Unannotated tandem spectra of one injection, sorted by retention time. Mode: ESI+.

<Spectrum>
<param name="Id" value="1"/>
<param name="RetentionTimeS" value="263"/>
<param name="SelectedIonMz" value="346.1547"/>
<mzs>130.9745 147.0063 148.9855 156.0114 158.9712 167.0013 176.9832 228.0389 233.0166 265.1250 293.0432 311.0531 311.1757 346.1539</mzs>
<intensities>0.272 0.188 0.171 1.000 0.231 0.165 0.169 0.181 0.143 0.396 0.302 0.227 0.175 0.502</intensities>
</Spectrum>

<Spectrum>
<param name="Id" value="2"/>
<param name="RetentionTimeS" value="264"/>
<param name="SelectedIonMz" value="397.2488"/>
<mzs>293.1664 311.1772 319.2132 335.1805 335.2105 335.2433 337.2249 338.2280 353.1911 354.1905 394.2846 395.2328 395.2881 397.2486</mzs>
<intensities>0.030 0.040 0.037 0.038 0.062 0.031 0.649 0.115 0.049 0.022 0.023 0.063 0.027 1.000</intensities>
</Spectrum>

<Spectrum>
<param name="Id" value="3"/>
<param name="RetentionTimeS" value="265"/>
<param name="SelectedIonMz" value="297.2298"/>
<mzs>79.0191 81.0348 91.0215 93.0373 95.0530 107.0546 109.0715 121.0723 123.0887 131.0577 133.0741 135.0894 137.1067 219.1927</mzs>
<intensities>0.320 0.551 0.395 0.690 0.861 0.708 0.471 0.836 0.292 0.290 0.702 1.000 0.303 0.516</intensities>
</Spectrum>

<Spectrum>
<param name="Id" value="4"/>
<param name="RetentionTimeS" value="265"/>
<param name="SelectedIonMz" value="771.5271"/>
<mzs>337.2260 395.2332 396.2376 397.2486 398.2519 399.2572 700.3608</mzs>
<intensities>0.064 0.235 0.063 1.000 0.216 0.034 0.022</intensities>
</Spectrum>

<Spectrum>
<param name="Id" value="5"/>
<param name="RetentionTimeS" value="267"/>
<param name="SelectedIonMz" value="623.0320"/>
<mzs>289.9306 331.9437 351.9515 393.9627 413.9691 415.9673 455.9830 475.9901 477.9850 478.9859 540.0038 541.0068 558.0149 623.0319</mzs>
<intensities>0.046 0.075 0.062 0.160 0.100 0.106 0.140 0.155 0.271 0.041 0.751 0.068 0.238 1.000</intensities>
</Spectrum>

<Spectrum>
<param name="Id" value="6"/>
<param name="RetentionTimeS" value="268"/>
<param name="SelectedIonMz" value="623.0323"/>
<mzs>289.9303 331.9427 351.9505 393.9627 413.9709 415.9668 455.9825 457.9780 475.9898 477.9845 540.0038 541.0057 558.0144 623.0314</mzs>
<intensities>0.038 0.072 0.063 0.171 0.093 0.104 0.145 0.054 0.157 0.266 0.761 0.091 0.273 1.000</intensities>
</Spectrum>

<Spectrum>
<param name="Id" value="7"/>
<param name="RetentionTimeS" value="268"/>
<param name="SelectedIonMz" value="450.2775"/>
<mzs>144.0759 310.1883 353.1908 366.2557 367.2562 368.2703 369.2731 388.2377 390.2542 391.2609 392.2683 434.1971 448.2607 450.2760</mzs>
<intensities>0.032 0.035 0.067 1.000 0.176 0.534 0.133 0.123 0.135 0.034 0.028 0.050 0.193 0.125</intensities>
</Spectrum>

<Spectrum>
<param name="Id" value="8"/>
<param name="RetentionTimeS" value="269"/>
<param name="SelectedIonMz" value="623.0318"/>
<mzs>289.9299 331.9439 351.9497 393.9634 413.9713 415.9649 455.9830 457.9785 475.9892 477.9846 540.0035 541.0064 558.0150 623.0319</mzs>
<intensities>0.055 0.095 0.069 0.184 0.110 0.106 0.171 0.047 0.178 0.342 0.793 0.087 0.255 1.000</intensities>
</Spectrum>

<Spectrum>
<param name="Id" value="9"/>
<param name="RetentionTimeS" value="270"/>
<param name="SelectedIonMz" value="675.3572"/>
<mzs>228.0402 265.1236 346.1544 346.6565 347.1577 510.2925 513.3010 514.3043 591.3200 591.8222 672.3487 672.8502 673.3517 675.3578</mzs>
<intensities>0.007 0.032 0.128 0.047 0.015 0.010 0.090 0.024 0.016 0.008 0.015 0.010 0.007 1.000</intensities>
</Spectrum>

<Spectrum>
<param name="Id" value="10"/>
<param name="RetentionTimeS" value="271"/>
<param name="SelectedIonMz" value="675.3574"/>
<mzs>228.0409 265.1232 293.0401 346.1544 346.6558 347.1564 510.2929 513.3011 514.3041 591.3198 591.8224 672.3465 672.8510 675.3577</mzs>
<intensities>0.007 0.043 0.007 0.130 0.046 0.014 0.009 0.111 0.028 0.009 0.008 0.013 0.010 1.000</intensities>
</Spectrum>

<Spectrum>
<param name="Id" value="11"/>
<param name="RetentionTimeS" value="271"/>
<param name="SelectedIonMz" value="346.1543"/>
<mzs>130.9742 147.0059 148.9872 156.0117 158.9720 176.9857 191.0022 217.0205 228.0395 265.1233 293.0416 311.0536 311.1783 346.1543</mzs>
<intensities>0.686 0.297 0.414 1.000 0.237 0.256 0.399 0.266 0.296 0.707 0.958 0.774 0.250 0.642</intensities>
</Spectrum>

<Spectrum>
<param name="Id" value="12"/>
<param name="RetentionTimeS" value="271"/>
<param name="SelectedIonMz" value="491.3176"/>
<mzs>95.0523 97.0688 109.0709 121.0726 135.0906 149.1061 219.1929 237.2042 238.2070 311.2460 312.2495 329.2595 410.2831 412.3008</mzs>
<intensities>0.132 0.161 0.119 0.291 0.316 0.153 0.502 1.000 0.140 0.721 0.180 0.129 0.224 0.128</intensities>
</Spectrum>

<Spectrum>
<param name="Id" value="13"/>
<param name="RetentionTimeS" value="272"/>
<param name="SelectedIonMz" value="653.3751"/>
<mzs>121.0728 123.0888 135.0900 145.0237 149.1069 163.0370 219.1927 220.1969 237.2047 238.2082 255.2161 311.2467 312.2495 329.2585</mzs>
<intensities>0.133 0.078 0.129 0.089 0.096 0.141 0.500 0.090 1.000 0.181 0.100 0.679 0.149 0.183</intensities>
</Spectrum>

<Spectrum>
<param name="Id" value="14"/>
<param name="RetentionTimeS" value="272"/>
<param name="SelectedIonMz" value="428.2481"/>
<mzs>280.1387 281.1414 366.2554 392.2695 393.2725 394.2753</mzs>
<intensities>0.183 0.029 0.031 1.000 0.218 0.021</intensities>
</Spectrum>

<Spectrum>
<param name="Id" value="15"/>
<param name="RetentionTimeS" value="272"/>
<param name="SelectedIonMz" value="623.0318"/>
<mzs>289.9302 331.9441 351.9503 393.9636 413.9704 415.9656 455.9822 475.9897 477.9852 540.0038 541.0076 558.0151 623.0316</mzs>
<intensities>0.038 0.075 0.060 0.138 0.092 0.098 0.143 0.157 0.287 0.786 0.077 0.251 1.000</intensities>
</Spectrum>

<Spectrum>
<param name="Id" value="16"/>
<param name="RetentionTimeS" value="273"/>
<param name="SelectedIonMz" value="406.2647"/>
<mzs>102.0600 120.0732 226.1260 240.1434 320.2465 321.2499 334.2650 338.2584 339.2623 352.2758 353.2784 374.2361 376.2359 388.2539</mzs>
<intensities>0.051 0.216 0.170 0.063 0.320 0.059 0.074 1.000 0.179 0.365 0.075 0.142 0.059 0.094</intensities>
</Spectrum>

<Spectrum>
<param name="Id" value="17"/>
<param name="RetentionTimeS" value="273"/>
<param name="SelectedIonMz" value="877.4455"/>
<mzs>315.1344 392.2679 428.2515 432.2709 433.2643 447.1982 447.7043 448.2617 449.2682 472.2195 506.3632 595.2567 675.3654 877.4443</mzs>
<intensities>0.010 0.038 0.012 0.018 0.012 0.024 0.013 0.027 0.012 0.010 0.013 0.011 0.010 1.000</intensities>
</Spectrum>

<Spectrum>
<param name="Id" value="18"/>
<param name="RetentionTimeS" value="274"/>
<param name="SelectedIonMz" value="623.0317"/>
<mzs>289.9301 331.9432 351.9524 393.9631 413.9701 415.9664 455.9828 457.9788 475.9881 477.9856 540.0042 541.0063 558.0144 623.0323</mzs>
<intensities>0.045 0.080 0.052 0.153 0.098 0.111 0.145 0.039 0.149 0.283 0.797 0.094 0.247 1.000</intensities>
</Spectrum>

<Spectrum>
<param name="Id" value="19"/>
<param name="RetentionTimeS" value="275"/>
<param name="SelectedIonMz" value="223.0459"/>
<mzs>73.0114 150.9997 169.0118 188.9996 190.9805 191.9808 192.9772 196.9559 207.0127 208.0130 208.9923 209.9934 210.9892 214.9666</mzs>
<intensities>0.052 0.050 0.054 0.059 0.721 0.108 0.052 0.038 0.825 0.137 1.000 0.163 0.090 0.040</intensities>
</Spectrum>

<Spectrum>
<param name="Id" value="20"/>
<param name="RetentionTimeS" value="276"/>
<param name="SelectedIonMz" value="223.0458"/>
<mzs>98.0301 118.9847 137.9968 150.9940 169.0082 190.9809 191.9800 192.9798 194.9768 207.0130 208.0132 208.9928 209.9939 210.9925</mzs>
<intensities>0.052 0.049 0.061 0.061 0.088 0.733 0.162 0.066 0.059 0.897 0.073 1.000 0.149 0.089</intensities>
</Spectrum>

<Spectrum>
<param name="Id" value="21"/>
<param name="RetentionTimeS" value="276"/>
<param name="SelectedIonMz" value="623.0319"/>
<mzs>289.9312 331.9434 351.9496 393.9635 413.9703 415.9669 455.9829 457.9788 475.9898 477.9857 540.0037 541.0075 558.0157 623.0317</mzs>
<intensities>0.049 0.090 0.061 0.162 0.107 0.094 0.159 0.044 0.159 0.291 0.802 0.090 0.250 1.000</intensities>
</Spectrum>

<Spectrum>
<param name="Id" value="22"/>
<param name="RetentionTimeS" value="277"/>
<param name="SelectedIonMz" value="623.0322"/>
<mzs>289.9317 331.9438 351.9505 393.9624 413.9703 415.9654 455.9833 457.9794 475.9887 477.9850 540.0040 541.0070 558.0151 623.0318</mzs>
<intensities>0.041 0.066 0.046 0.152 0.102 0.101 0.144 0.036 0.157 0.308 0.772 0.092 0.268 1.000</intensities>
</Spectrum>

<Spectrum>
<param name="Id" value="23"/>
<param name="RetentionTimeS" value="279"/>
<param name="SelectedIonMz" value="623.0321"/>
<mzs>289.9300 331.9442 351.9513 393.9635 413.9689 415.9660 455.9833 457.9795 475.9894 477.9851 540.0038 541.0061 558.0155 623.0320</mzs>
<intensities>0.058 0.085 0.074 0.201 0.108 0.116 0.183 0.052 0.183 0.338 0.893 0.101 0.261 1.000</intensities>
</Spectrum>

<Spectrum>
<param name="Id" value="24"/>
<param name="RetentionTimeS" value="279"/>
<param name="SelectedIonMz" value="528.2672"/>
<mzs>240.1428 241.1472 322.1514 350.2596 351.2617 410.2837 411.2874 432.2668 433.2685 446.2612 448.2593 492.2883 493.2918 528.2664</mzs>
<intensities>0.354 0.045 0.173 0.450 0.110 1.000 0.243 0.201 0.054 0.132 0.047 0.276 0.050 0.054</intensities>
</Spectrum>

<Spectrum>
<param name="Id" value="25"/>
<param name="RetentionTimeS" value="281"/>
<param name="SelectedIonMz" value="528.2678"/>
<mzs>237.2039 240.1433 322.1530 350.2597 351.2616 372.2403 410.2836 411.2864 432.2663 433.2673 446.2612 492.2898 493.2925 528.2704</mzs>
<intensities>0.082 0.131 0.048 0.592 0.142 0.055 1.000 0.212 0.320 0.078 0.102 0.340 0.094 0.047</intensities>
</Spectrum>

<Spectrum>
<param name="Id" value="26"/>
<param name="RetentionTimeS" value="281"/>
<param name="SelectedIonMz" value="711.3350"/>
<mzs>300.9802 392.2697 393.2726 395.2346 397.2493 513.3054 619.2452 620.2457 621.2460 675.3605 676.3616 677.3632 711.3359</mzs>
<intensities>0.036 0.195 0.034 0.049 0.059 0.048 0.260 0.077 0.027 1.000 0.374 0.054 0.215</intensities>
</Spectrum>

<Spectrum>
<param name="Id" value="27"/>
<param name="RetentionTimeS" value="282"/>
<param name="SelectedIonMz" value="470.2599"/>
<mzs>352.2755 353.2787 354.2812 388.2525 434.2812 435.2853</mzs>
<intensities>1.000 0.232 0.024 0.023 0.120 0.028</intensities>
</Spectrum>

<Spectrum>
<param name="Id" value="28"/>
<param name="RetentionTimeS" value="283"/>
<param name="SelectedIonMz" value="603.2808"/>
<mzs>230.9783 248.9877 377.2585 378.2614 379.2612 381.2574 421.2513 435.2113 439.2623 454.1810 505.3160 547.2393 601.3159 603.2824</mzs>
<intensities>0.045 0.040 1.000 0.205 0.048 0.033 0.039 0.041 0.032 0.047 0.063 0.039 0.073 0.136</intensities>
</Spectrum>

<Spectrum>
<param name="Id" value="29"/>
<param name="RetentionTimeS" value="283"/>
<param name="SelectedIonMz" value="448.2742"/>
<mzs>162.0890 334.2625 351.1733 352.2751 353.2795 362.2614 366.2547 367.2582 368.2708 380.2706 381.2736 388.2514 390.2501 416.2511</mzs>
<intensities>0.083 0.147 0.066 1.000 0.246 0.050 0.278 0.084 0.052 0.374 0.082 0.230 0.061 0.060</intensities>
</Spectrum>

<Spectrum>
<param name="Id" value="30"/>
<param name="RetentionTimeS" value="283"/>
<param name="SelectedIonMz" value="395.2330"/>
<mzs>307.1842 333.1927 334.1949 335.2084 336.2124 337.2227 351.1747 369.1884 392.2683 393.2173 393.2734 395.2327</mzs>
<intensities>0.019 0.148 0.041 0.759 0.116 0.066 0.073 0.023 0.091 0.101 0.070 1.000</intensities>
</Spectrum>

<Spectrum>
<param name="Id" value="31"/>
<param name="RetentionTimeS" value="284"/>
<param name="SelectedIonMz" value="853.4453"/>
<mzs>265.2377 339.2856 359.1604 361.1057 392.2651 435.2003 435.7033 450.2758 515.3202 516.3196 668.2920 698.3660 698.8743 853.4447</mzs>
<intensities>0.008 0.010 0.010 0.006 0.007 0.019 0.016 0.011 0.016 0.007 0.006 0.009 0.010 1.000</intensities>
</Spectrum>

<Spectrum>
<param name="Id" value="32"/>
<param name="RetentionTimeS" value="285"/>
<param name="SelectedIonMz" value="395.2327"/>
<mzs>130.9742 317.1995 325.1475 333.1934 334.1959 335.2083 336.2143 337.2230 352.2691 369.1901 392.2712 393.2170 393.2731 395.2334</mzs>
<intensities>0.040 0.027 0.021 0.664 0.132 0.778 0.082 0.040 0.028 0.021 0.248 0.435 0.224 1.000</intensities>
</Spectrum>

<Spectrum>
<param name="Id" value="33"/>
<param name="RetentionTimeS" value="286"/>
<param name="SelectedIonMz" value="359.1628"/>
<mzs>95.0531 130.9745 148.9868 156.0126 158.9727 166.9993 191.0062 219.0348 228.0407 278.1315 293.0424 311.0535 337.1949 359.1638</mzs>
<intensities>0.269 0.659 0.551 0.700 0.339 0.270 0.274 0.266 0.320 0.677 1.000 0.919 0.656 0.941</intensities>
</Spectrum>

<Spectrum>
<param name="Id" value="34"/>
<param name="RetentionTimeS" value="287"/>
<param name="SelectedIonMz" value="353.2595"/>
<mzs>81.0357 93.0369 95.0527 105.0395 107.0544 109.0705 121.0732 123.0889 131.0582 133.0739 135.0899 147.0928 149.1071 261.2056</mzs>
<intensities>0.677 0.454 0.935 0.369 0.667 0.802 0.642 0.418 0.394 0.581 0.767 0.520 0.638 1.000</intensities>
</Spectrum>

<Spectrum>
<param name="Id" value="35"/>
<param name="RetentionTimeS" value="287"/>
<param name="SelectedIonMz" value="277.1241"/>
<mzs>93.0370 95.0535 96.9966 107.0559 112.9606 121.0730 130.9735 133.0752 135.0904 147.0051 148.9880 156.0113 166.9998 191.0019</mzs>
<intensities>0.294 0.218 0.165 0.173 0.189 0.173 0.967 0.193 0.259 0.292 0.601 1.000 0.283 0.184</intensities>
</Spectrum>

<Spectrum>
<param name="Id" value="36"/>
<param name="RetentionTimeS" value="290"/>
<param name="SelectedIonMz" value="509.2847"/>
<mzs>81.0351 95.0532 98.9526 107.0543 109.0712 119.0572 123.0891 147.0934 154.9858 172.9981 263.2228 337.2634 338.2670 339.2685</mzs>
<intensities>0.063 0.090 0.094 0.044 0.056 0.032 0.042 0.031 0.168 0.087 0.060 1.000 0.219 0.035</intensities>
</Spectrum>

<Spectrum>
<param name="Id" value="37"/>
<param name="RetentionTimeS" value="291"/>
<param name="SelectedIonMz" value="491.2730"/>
<mzs>95.0545 98.9519 154.9866 337.2655 350.2599 352.2748 370.2870 371.2917 410.2838 411.2836 412.2996 432.2638 452.2930 453.2985</mzs>
<intensities>0.133 0.132 0.343 0.278 0.572 0.170 1.000 0.385 0.805 0.183 0.232 0.310 0.535 0.172</intensities>
</Spectrum>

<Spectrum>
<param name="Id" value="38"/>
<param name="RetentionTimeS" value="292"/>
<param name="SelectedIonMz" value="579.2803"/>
<mzs>115.0068 148.9949 230.9760 248.9885 341.0403 353.2567 354.2605 355.2631 395.2684 579.2798</mzs>
<intensities>0.021 0.024 0.083 0.084 0.045 1.000 0.210 0.037 0.022 0.126</intensities>
</Spectrum>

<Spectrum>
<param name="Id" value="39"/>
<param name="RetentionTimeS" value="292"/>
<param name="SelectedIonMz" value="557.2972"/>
<mzs>85.0671 95.0531 97.0690 109.0708 123.0881 137.1056 190.9806 221.2086 239.2203 240.2240 257.2329 313.2623 314.2660 331.2737</mzs>
<intensities>0.055 0.074 0.037 0.104 0.050 0.049 0.031 0.044 0.543 0.102 0.105 1.000 0.199 0.040</intensities>
</Spectrum>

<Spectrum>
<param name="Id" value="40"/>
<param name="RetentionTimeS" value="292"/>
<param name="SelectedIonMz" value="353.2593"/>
<mzs>81.0354 93.0373 95.0531 107.0553 109.0710 121.0728 131.0585 135.0898 145.0753 149.1074 159.0936 173.1102 243.1945 261.2063</mzs>
<intensities>0.300 0.372 0.465 0.377 0.298 0.462 0.316 0.519 0.290 0.460 0.283 0.304 0.271 1.000</intensities>
</Spectrum>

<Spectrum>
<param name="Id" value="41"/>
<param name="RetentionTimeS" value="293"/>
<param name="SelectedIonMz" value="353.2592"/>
<mzs>81.0353 93.0373 95.0532 107.0549 109.0708 121.0726 131.0583 135.0900 145.0759 149.1069 159.0929 173.1099 243.1938 261.2060</mzs>
<intensities>0.424 0.552 0.458 0.502 0.413 0.531 0.314 0.529 0.281 0.403 0.325 0.324 0.266 1.000</intensities>
</Spectrum>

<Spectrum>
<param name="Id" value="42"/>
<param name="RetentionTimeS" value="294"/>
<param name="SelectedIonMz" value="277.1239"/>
<mzs>79.0195 95.0540 98.9437 107.0561 112.9608 130.9746 147.0063 148.9869 156.0123 158.9720 166.9998 191.0015 203.0027 217.0199</mzs>
<intensities>0.088 0.092 0.124 0.083 0.158 1.000 0.094 0.710 0.322 0.090 0.307 0.188 0.118 0.104</intensities>
</Spectrum>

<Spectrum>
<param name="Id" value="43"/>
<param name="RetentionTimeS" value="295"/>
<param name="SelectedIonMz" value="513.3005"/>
<mzs>81.0359 95.0535 107.0544 109.0716 121.0727 135.0902 149.1074 156.0127 159.0921 173.1088 243.1941 261.2065 262.2115 513.3003</mzs>
<intensities>0.019 0.019 0.017 0.027 0.028 0.039 0.032 0.019 0.019 0.024 0.035 0.105 0.016 1.000</intensities>
</Spectrum>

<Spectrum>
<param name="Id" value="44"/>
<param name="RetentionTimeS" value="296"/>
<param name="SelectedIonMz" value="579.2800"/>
<mzs>148.9933 230.9770 248.9890 269.1293 287.1414 323.1757 341.0410 353.2567 354.2597 395.2702 446.3503 449.1937 513.2938 579.2812</mzs>
<intensities>0.036 0.097 0.066 0.074 0.131 0.033 0.098 1.000 0.184 0.053 0.041 0.042 0.033 0.111</intensities>
</Spectrum>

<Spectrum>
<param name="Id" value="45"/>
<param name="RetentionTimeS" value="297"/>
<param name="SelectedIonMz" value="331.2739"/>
<mzs>71.0485 81.0363 85.0672 95.0531 109.0707 123.0881 137.1056 228.0729 229.1161 239.2183 242.0889 257.1136 257.2336 313.2621</mzs>
<intensities>0.182 0.378 0.349 1.000 0.579 0.299 0.233 0.156 0.401 0.217 0.160 0.556 0.156 0.298</intensities>
</Spectrum>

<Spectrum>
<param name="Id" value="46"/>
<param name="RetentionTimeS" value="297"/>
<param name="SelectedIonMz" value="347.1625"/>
<mzs>130.9748 147.0058 148.9876 156.0117 176.9850 191.0028 203.0024 228.0398 266.1310 275.1366 293.0417 311.0529 331.2050 347.1620</mzs>
<intensities>0.493 0.260 0.363 1.000 0.217 0.337 0.229 0.310 0.484 0.327 0.952 0.863 0.184 0.556</intensities>
</Spectrum>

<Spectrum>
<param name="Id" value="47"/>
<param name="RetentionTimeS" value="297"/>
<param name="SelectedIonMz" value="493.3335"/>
<mzs>95.0529 109.0711 123.0890 239.2202 240.2231 257.2337 313.2617 314.2652 331.2747 350.2583 351.2637 410.2848 411.2889 432.2652</mzs>
<intensities>0.165 0.183 0.102 0.629 0.119 0.127 1.000 0.298 0.083 0.320 0.096 0.400 0.096 0.169</intensities>
</Spectrum>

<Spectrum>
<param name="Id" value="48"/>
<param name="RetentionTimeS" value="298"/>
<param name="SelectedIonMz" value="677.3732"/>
<mzs>247.2261 265.2367 266.1300 339.2797 347.1632 347.6617 515.3163 516.3193 517.3263 674.3668 677.3733</mzs>
<intensities>0.007 0.013 0.007 0.011 0.041 0.022 0.118 0.028 0.005 0.007 1.000</intensities>
</Spectrum>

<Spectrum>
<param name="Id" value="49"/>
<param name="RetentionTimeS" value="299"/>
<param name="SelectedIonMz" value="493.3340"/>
<mzs>83.0512 95.0529 121.0724 135.0901 137.1056 149.1073 219.1921 237.2042 238.2082 311.2462 312.2509 313.2591 329.2597 410.2846</mzs>
<intensities>0.089 0.092 0.253 0.255 0.121 0.148 0.559 1.000 0.195 0.719 0.135 0.085 0.119 0.134</intensities>
</Spectrum>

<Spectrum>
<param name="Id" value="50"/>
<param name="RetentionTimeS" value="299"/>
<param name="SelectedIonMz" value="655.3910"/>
<mzs>145.0237 163.0362 219.1950 237.2047 239.2214 240.2221 257.2325 293.0393 311.2479 313.2617 314.2656 331.2736 332.2758 529.2650</mzs>
<intensities>0.082 0.078 0.059 0.055 0.595 0.109 0.068 0.053 0.082 1.000 0.246 0.215 0.072 0.078</intensities>
</Spectrum>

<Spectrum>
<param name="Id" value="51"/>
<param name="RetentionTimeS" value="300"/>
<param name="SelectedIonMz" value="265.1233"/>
<mzs>95.0530 96.9959 98.9436 112.9613 130.9743 147.0058 148.9871 156.0119 158.9716 167.0004 191.0017 203.0038 217.0196 227.0052</mzs>
<intensities>0.066 0.064 0.102 0.124 1.000 0.132 0.658 0.340 0.075 0.239 0.178 0.120 0.061 0.073</intensities>
</Spectrum>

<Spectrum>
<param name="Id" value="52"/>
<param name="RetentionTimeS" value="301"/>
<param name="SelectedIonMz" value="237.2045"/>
<mzs>69.0339 79.0204 81.0352 83.0517 91.0207 93.0368 95.0539 107.0547 109.0708 121.0726 135.0911 149.1088 219.1936 237.2062</mzs>
<intensities>0.279 0.558 0.593 0.444 0.369 0.630 1.000 0.404 0.298 0.970 0.873 0.242 0.396 0.281</intensities>
</Spectrum>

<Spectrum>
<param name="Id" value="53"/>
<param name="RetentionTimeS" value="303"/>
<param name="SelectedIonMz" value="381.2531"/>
<mzs>319.1831 320.1862 321.2286 322.2326 337.1958 338.1996 355.2048 356.2081 381.2531</mzs>
<intensities>0.036 0.024 0.531 0.070 0.101 0.046 0.038 0.019 1.000</intensities>
</Spectrum>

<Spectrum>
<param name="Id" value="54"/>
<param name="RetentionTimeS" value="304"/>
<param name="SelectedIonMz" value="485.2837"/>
<mzs>95.0527 98.9525 109.0713 154.9860 172.9985 239.2204 257.2326 313.2621 314.2657 315.2679</mzs>
<intensities>0.032 0.073 0.026 0.121 0.071 0.033 0.021 1.000 0.254 0.025</intensities>
</Spectrum>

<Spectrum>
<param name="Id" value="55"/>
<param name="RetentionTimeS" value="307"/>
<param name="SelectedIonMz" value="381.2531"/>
<mzs>319.1827 320.1864 321.2285 322.2318 323.2348 337.1939 338.1980 339.1978 355.2055 356.2082 381.2527</mzs>
<intensities>0.074 0.036 0.479 0.062 0.010 0.110 0.053 0.010 0.022 0.020 1.000</intensities>
</Spectrum>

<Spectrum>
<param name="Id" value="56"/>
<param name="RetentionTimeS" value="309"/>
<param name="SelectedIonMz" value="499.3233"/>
<mzs>81.0358 95.0532 96.9964 109.0705 121.0723 123.0874 127.0111 135.0906 147.0924 161.1076 163.1243 263.2208 337.2629 338.2666</mzs>
<intensities>0.202 0.329 0.242 0.156 0.196 0.167 0.166 0.177 0.172 0.128 0.132 0.309 1.000 0.219</intensities>
</Spectrum>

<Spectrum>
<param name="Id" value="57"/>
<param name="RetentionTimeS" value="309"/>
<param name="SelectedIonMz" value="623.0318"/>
<mzs>289.9308 331.9439 351.9513 393.9630 413.9697 415.9664 455.9828 457.9774 475.9897 477.9857 540.0042 541.0076 558.0154 623.0317</mzs>
<intensities>0.057 0.100 0.069 0.169 0.120 0.096 0.170 0.045 0.181 0.312 0.800 0.085 0.259 1.000</intensities>
</Spectrum>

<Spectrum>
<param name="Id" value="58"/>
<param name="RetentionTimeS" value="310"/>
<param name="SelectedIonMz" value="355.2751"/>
<mzs>81.0358 95.0529 105.0397 107.0540 109.0711 119.0564 123.0890 133.0744 135.0919 147.0917 237.1008 245.2100 255.1111 273.1238</mzs>
<intensities>0.253 0.538 0.218 0.205 0.386 0.222 0.205 0.306 0.222 0.459 0.569 0.389 0.858 1.000</intensities>
</Spectrum>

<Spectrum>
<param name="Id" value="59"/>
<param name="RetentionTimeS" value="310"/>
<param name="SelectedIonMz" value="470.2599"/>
<mzs>120.0730 266.1971 320.2466 334.2649 352.2755 353.2788 372.2429 374.2584 375.2614 380.2715 388.2546 432.2654 434.2822 435.2856</mzs>
<intensities>0.052 0.136 0.168 0.062 0.701 0.151 0.042 1.000 0.244 0.038 0.035 0.098 0.699 0.167</intensities>
</Spectrum>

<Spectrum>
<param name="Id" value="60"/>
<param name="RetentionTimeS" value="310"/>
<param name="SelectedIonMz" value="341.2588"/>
<mzs>83.0512 95.0536 105.0393 107.0555 109.0707 119.0573 133.0740 135.0907 147.0913 161.1091 245.2102 263.1174 263.2223 281.1285</mzs>
<intensities>0.403 0.546 0.338 0.335 0.569 0.481 0.608 0.390 0.571 0.569 0.747 0.458 0.441 1.000</intensities>
</Spectrum>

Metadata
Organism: Cyanobacteria
Acquired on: maXis
Method: C18 reversed phase, ESI, maXis Q-TOF
Dataset: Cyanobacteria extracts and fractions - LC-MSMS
